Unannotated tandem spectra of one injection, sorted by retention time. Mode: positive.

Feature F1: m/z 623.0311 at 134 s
	{623.0310, 1.00}
	{540.0053, 0.76}
	{477.9881, 0.41}
	{393.9695, 0.37}
	{558.0155, 0.30}
	{475.9929, 0.28}

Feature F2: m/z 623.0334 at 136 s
	{540.0054, 1.00}
	{623.0322, 0.98}
	{477.9895, 0.35}
	{393.9710, 0.31}

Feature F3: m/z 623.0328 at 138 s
	{623.0320, 1.00}
	{540.0052, 0.72}
	{475.9911, 0.36}
	{477.9901, 0.35}
	{393.9706, 0.33}
	{558.0176, 0.31}
	{455.9879, 0.28}

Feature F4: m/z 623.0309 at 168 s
	{623.0339, 1.00}
	{540.0049, 0.88}
	{477.9906, 0.42}
	{475.9951, 0.34}
	{393.9713, 0.33}
	{558.0176, 0.32}
	{413.9786, 0.28}
	{455.9877, 0.28}

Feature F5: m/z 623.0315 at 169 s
	{623.0316, 1.00}
	{540.0068, 0.92}
	{393.9700, 0.41}
	{558.0198, 0.33}
	{477.9884, 0.29}
	{475.9930, 0.28}

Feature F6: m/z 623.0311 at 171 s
	{623.0317, 1.00}
	{540.0071, 0.86}
	{558.0181, 0.44}
	{477.9907, 0.42}
	{475.9954, 0.37}
	{393.9695, 0.32}
	{455.9882, 0.31}

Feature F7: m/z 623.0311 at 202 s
	{540.0064, 1.00}
	{623.0333, 0.92}
	{477.9880, 0.40}
	{393.9697, 0.33}
	{475.9942, 0.29}
	{455.9864, 0.26}

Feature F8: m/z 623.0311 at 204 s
	{540.0050, 1.00}
	{623.0333, 0.95}
	{477.9903, 0.50}
	{393.9706, 0.39}

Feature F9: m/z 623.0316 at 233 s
	{623.0314, 1.00}
	{540.0062, 0.83}
	{477.9888, 0.47}
	{393.9712, 0.27}
	{558.0159, 0.24}

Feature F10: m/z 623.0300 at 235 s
	{623.0328, 1.00}
	{540.0058, 0.79}
	{477.9895, 0.30}
	{393.9701, 0.29}
	{475.9947, 0.29}
	{558.0172, 0.27}
	{413.9755, 0.26}

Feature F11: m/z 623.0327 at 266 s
	{623.0339, 1.00}
	{540.0066, 0.92}
	{558.0161, 0.56}
	{477.9894, 0.48}
	{393.9713, 0.37}
	{455.9867, 0.35}

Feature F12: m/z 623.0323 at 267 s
	{623.0306, 1.00}
	{540.0056, 0.93}
	{477.9903, 0.35}

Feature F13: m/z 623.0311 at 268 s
	{623.0330, 1.00}
	{540.0071, 0.85}
	{477.9906, 0.39}
	{558.0185, 0.33}

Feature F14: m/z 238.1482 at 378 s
	{238.1484, 1.00}
	{134.0750, 0.14}
	{109.1008, 0.11}
	{125.0702, 0.08}
	{143.0806, 0.06}
	{120.0584, 0.06}

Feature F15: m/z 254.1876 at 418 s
	{254.1874, 1.00}
	{232.1931, 0.13}
	{114.1017, 0.09}
	{121.0878, 0.08}
	{95.0848, 0.07}
	{120.0801, 0.05}
	{137.1315, 0.05}
	{191.1522, 0.04}

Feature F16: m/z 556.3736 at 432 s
	{556.3751, 1.00}
	{140.1177, 0.27}
	{541.3641, 0.11}
	{114.1021, 0.10}
	{137.1325, 0.10}
	{95.0851, 0.08}
	{554.3032, 0.08}

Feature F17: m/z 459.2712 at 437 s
	{459.2722, 1.00}
	{457.2578, 0.18}
	{114.1022, 0.12}
	{137.1320, 0.08}
	{95.0848, 0.07}

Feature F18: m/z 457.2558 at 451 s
	{457.2556, 1.00}
	{114.1022, 0.12}
	{455.2538, 0.12}
	{242.1873, 0.10}
	{95.0852, 0.06}
	{149.0927, 0.05}
	{137.1319, 0.05}
	{192.1114, 0.05}
	{109.1004, 0.03}
	{81.0693, 0.02}
	{423.2995, 0.02}

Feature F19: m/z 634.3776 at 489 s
	{128.1064, 1.00}
	{156.1014, 0.86}
	{289.1906, 0.54}
	{416.2899, 0.36}
	{634.3796, 0.14}
	{290.1945, 0.10}
	{137.1321, 0.10}
	{134.0959, 0.09}
	{417.2937, 0.09}
	{129.1097, 0.08}
	{114.1021, 0.07}
	{157.1048, 0.07}
	{631.3611, 0.06}
	{632.3651, 0.06}
	{72.0444, 0.04}
	{95.0855, 0.04}
	{202.1430, 0.04}
	{100.1119, 0.04}
	{283.2014, 0.03}

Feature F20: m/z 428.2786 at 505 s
	{428.2789, 1.00}
	{222.0756, 0.27}
	{99.0438, 0.20}
	{223.0828, 0.17}
	{209.0677, 0.11}
	{152.0371, 0.05}
	{178.0857, 0.05}
	{329.1805, 0.04}
	{236.0914, 0.04}
	{243.1620, 0.03}
	{224.0863, 0.02}
	{276.1226, 0.02}
	{292.1538, 0.02}
	{235.0830, 0.01}
	{179.0920, 0.01}
	{331.1780, 0.01}
	{414.2669, 0.01}
	{100.0474, 0.01}
	{210.0718, 0.01}
	{290.1388, 0.01}
	{248.0915, 0.01}
	{245.1588, 0.01}
	{137.1319, 0.01}
	{95.0852, 0.01}
	{87.0263, 0.01}
	{330.1837, 0.01}
	{164.0699, 0.01}
	{165.0775, 0.01}

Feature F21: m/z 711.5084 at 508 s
	{356.2584, 1.00}
	{312.2684, 0.52}
	{357.2616, 0.25}
	{313.2724, 0.12}
	{711.5110, 0.10}
	{358.2653, 0.03}
	{667.5215, 0.02}

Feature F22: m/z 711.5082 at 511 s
	{356.2588, 1.00}
	{312.2687, 0.53}
	{357.2622, 0.25}
	{313.2723, 0.13}
	{711.5107, 0.11}
	{358.2654, 0.03}
	{137.1321, 0.02}
	{152.0372, 0.02}
	{667.5212, 0.02}

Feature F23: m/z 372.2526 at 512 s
	{372.2534, 1.00}
	{370.2739, 0.85}
	{167.0575, 0.85}
	{165.0779, 0.77}
	{137.1319, 0.11}
	{168.0613, 0.10}
	{95.0854, 0.09}
	{166.0809, 0.07}
	{81.0698, 0.04}

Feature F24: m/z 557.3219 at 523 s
	{557.3210, 1.00}
	{137.1317, 0.27}
	{95.0851, 0.20}
	{81.0695, 0.08}
	{555.3434, 0.06}
	{271.0912, 0.06}
	{109.1006, 0.05}
	{114.1020, 0.05}
	{554.3726, 0.05}
	{554.3325, 0.04}
	{121.1005, 0.04}
	{107.0849, 0.03}
	{165.0651, 0.03}
	{264.1577, 0.03}
	{138.1352, 0.03}
	{218.0803, 0.03}
	{454.2945, 0.02}
	{123.1162, 0.02}
	{93.0689, 0.02}
	{421.1969, 0.02}
	{513.3664, 0.02}

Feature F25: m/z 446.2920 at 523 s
	{152.0367, 1.00}
	{137.1316, 0.15}
	{446.2889, 0.11}
	{95.0849, 0.10}
	{444.3076, 0.07}
	{428.2808, 0.06}
	{153.0395, 0.05}
	{81.0693, 0.05}
	{443.2969, 0.05}
	{414.2645, 0.04}
	{444.2750, 0.04}
	{154.0326, 0.03}
	{138.0543, 0.03}
	{356.2578, 0.03}
	{109.1008, 0.03}
	{398.2674, 0.02}
	{432.3098, 0.02}

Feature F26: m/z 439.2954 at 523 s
	{439.2941, 1.00}
	{206.1035, 0.15}
	{236.0907, 0.15}
	{95.0849, 0.14}
	{205.0978, 0.12}
	{137.1319, 0.10}
	{154.0733, 0.09}
	{437.3159, 0.07}
	{147.0908, 0.07}
	{234.0986, 0.07}
	{153.0645, 0.06}
	{81.0694, 0.05}
	{237.0975, 0.04}
	{217.0963, 0.04}
	{191.0803, 0.04}
	{107.0845, 0.04}
	{161.1053, 0.04}
	{424.2839, 0.04}
	{303.1699, 0.03}
	{437.2285, 0.03}
	{223.0827, 0.03}
	{437.2831, 0.03}
	{273.1588, 0.03}
	{121.1013, 0.03}
	{250.1058, 0.03}
	{233.0987, 0.03}
	{168.0874, 0.03}
	{109.1007, 0.03}

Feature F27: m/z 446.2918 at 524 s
	{152.0371, 1.00}
	{137.1319, 0.15}
	{95.0853, 0.10}
	{446.2916, 0.09}
	{444.3088, 0.06}
	{428.2821, 0.06}
	{153.0402, 0.05}
	{81.0696, 0.05}
	{414.2656, 0.04}
	{398.2687, 0.04}
	{154.0337, 0.04}
	{443.2989, 0.03}
	{444.2762, 0.03}
	{356.2579, 0.03}
	{138.0545, 0.03}
	{109.1009, 0.02}
	{432.3109, 0.02}
	{443.3295, 0.02}

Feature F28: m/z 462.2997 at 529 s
	{462.2993, 1.00}
	{257.1038, 0.48}
	{460.2837, 0.09}
	{258.1072, 0.07}
	{255.0882, 0.06}
	{137.1319, 0.03}
	{95.0848, 0.02}
	{430.2950, 0.02}
	{259.1178, 0.02}
	{459.3211, 0.02}
	{386.2686, 0.01}
	{444.3101, 0.01}
	{412.2831, 0.01}
	{168.0646, 0.01}
	{138.0543, 0.01}
	{256.0918, 0.01}

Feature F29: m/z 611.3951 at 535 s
	{114.1021, 1.00}
	{567.4048, 0.28}
	{568.4096, 0.10}
	{97.0754, 0.06}
	{115.1057, 0.05}
	{137.1315, 0.05}
	{72.0803, 0.04}
	{95.0853, 0.04}
	{569.4152, 0.03}
	{611.3886, 0.03}
	{609.3476, 0.02}

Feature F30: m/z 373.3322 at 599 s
	{373.3329, 1.00}
	{112.0868, 0.69}
	{70.0651, 0.64}
	{113.0896, 0.04}
	{137.1322, 0.04}

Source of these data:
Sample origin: Dictyonella (sponge)
Sample: extract: dichloromethane-methanol (1:1); material: frozen sponge tissue; method: C18 reversed phase, positive ESI, Bruker ImpactII Qq-TOF; setting: Solomon Islands
Study: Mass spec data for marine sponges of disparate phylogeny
